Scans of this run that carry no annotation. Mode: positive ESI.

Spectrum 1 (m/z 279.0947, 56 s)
98.976:88 149.023:27 158.996:65 159.032:46 173.050:4 201.045:45 205.086:6 219.018:13 219.054:21 219.088:11 279.093:100

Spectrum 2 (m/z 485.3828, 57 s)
119.086:6 173.128:4 258.232:4 263.234:6 281.252:7 292.233:4 294.249:4 330.252:10 331.257:5 334.272:5 372.338:6 386.308:13 388.327:7 390.343:21 396.325:5 404.359:61 414.344:60 422.380:14 432.356:100 449.361:11 450.359:59 467.371:10 468.308:19 468.372:86

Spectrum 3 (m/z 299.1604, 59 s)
59.063:3 96.955:3 100.116:4 112.930:4 130.938:34 178.980:12 187.000:47 196.914:3 239.130:15 243.061:26 257.138:3 257.977:7 267.193:6 281.244:12 283.046:5 299.160:100

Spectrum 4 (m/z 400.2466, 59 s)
88.077:67 88.113:100 400.243:40

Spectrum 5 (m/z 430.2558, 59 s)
88.078:46 88.113:79 100.114:11 345.247:8 413.326:8 430.254:100

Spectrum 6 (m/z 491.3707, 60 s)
100.114:9 184.074:5 367.341:4 394.355:5 403.362:2 431.217:10 432.229:22 455.358:2 473.357:43 491.367:100

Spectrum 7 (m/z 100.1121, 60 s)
55.058:100 83.087:75 100.114:67

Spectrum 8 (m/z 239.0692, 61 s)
127.051:72 152.074:75 154.092:43 155.046:87 163.082:100 169.097:11 197.092:73

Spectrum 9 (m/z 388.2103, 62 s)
83.089:28 100.116:62 129.048:19 133.090:14 147.064:5 163.075:34 268.088:7 321.240:22 328.072:30 328.095:30 371.237:100 371.293:80

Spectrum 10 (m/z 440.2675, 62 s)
57.073:26 71.090:15 88.113:6 99.010:15 100.113:36 100.126:7 127.095:5 128.133:7 180.981:86 198.987:44 198.998:12 214.951:5 311.112:34 321.208:16 423.233:93 423.327:18 440.273:100

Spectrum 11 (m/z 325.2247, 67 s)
59.063:71 88.110:5 98.981:3 149.025:21 180.174:12 181.069:4 182.074:3 182.117:10 198.155:3 204.969:5 208.168:14 223.107:15 224.109:5 224.130:5 226.178:5 238.148:4 265.147:36 280.090:11 280.170:4 290.193:4 290.245:4 307.266:6 308.258:14 325.222:100

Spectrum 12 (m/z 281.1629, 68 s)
57.073:9 127.094:5 149.023:68 150.028:83 151.027:100 160.998:8 161.030:5 207.092:23 239.145:13 239.153:5 281.161:48

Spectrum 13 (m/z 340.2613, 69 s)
74.098:93 98.983:10 100.112:6 101.116:7 105.031:7 149.022:9 158.993:4 189.162:7 238.158:5 267.170:6 305.250:46 323.198:9 323.260:38 340.262:100

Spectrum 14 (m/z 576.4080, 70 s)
100.110:1 104.104:4 133.086:3 163.116:1 165.093:1 184.070:6 221.137:1 233.175:2 256.301:12 257.304:11 258.304:8 277.212:8 447.263:7 453.172:2 455.183:5 457.227:3 460.268:2 479.186:4 516.238:4 516.311:6 516.335:2 518.314:2 558.356:2 558.406:1 559.379:27 559.432:2 576.410:100

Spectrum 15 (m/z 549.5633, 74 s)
184.073:4 256.300:100 257.302:11 258.307:5 549.566:46

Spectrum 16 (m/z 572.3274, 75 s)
184.073:45 256.299:82 257.302:56 572.333:100

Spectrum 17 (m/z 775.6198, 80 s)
256.299:63 616.174:20 775.628:100

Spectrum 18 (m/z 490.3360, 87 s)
88.077:46 88.113:100

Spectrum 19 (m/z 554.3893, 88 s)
184.073:31 478.326:6 496.338:100 554.388:15

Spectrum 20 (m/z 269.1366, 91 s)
59.065:34 100.116:44 125.040:12 149.022:41 171.081:72 213.123:65 213.139:48 226.136:67 227.128:33 227.148:100 237.185:17 269.135:73

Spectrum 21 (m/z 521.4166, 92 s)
104.108:13 105.112:4 184.073:65 185.076:20 338.276:3 375.367:3 379.283:3 391.357:8 405.366:4 461.259:5 462.254:14 467.390:6 485.394:9 503.331:29 503.405:26 504.245:6 521.418:100

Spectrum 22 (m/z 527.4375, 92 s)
59.064:32 104.108:9 162.950:1 184.075:24 256.094:4 262.092:2 319.203:2 342.176:4 364.189:2 369.197:4 460.254:5 468.289:2 477.228:5 483.174:4 483.238:6 484.256:14 491.304:5 494.312:11 497.772:12 502.321:3 510.301:11 510.320:36 510.416:12 518.315:13 519.320:5 520.320:3 527.440:100

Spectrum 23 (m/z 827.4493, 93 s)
332.317:5 425.215:100 496.339:15 519.332:5 767.353:5

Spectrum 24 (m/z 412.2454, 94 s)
83.088:5 95.089:10 100.113:93 293.180:50 294.190:11 313.183:6 352.212:20 412.247:100

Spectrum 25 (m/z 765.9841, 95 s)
459.247:31 518.320:100 765.986:23

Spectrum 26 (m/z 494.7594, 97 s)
104.110:5 124.997:12 184.073:60 256.300:100 257.297:16 257.304:16 431.183:17 459.378:6 476.332:12 476.386:6 478.331:30

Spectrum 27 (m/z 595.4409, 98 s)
184.072:10 478.327:5 496.338:100

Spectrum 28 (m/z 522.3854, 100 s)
86.098:5 104.108:20 125.000:7 184.073:100 339.289:7 504.344:48

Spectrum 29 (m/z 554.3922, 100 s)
184.073:12 478.328:7 496.340:100 554.392:13

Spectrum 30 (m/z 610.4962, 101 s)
184.074:11 277.216:4 279.234:11 389.342:9 391.359:5 403.357:11 435.348:10 447.244:5 461.368:4 475.372:4 511.365:5 522.355:10 523.357:48 539.442:11 550.348:4 557.455:53 575.466:100 593.477:74 610.499:55

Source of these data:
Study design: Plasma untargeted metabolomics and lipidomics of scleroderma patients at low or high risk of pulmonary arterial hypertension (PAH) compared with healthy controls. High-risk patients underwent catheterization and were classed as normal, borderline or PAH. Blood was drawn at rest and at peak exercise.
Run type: pooled QC
Method: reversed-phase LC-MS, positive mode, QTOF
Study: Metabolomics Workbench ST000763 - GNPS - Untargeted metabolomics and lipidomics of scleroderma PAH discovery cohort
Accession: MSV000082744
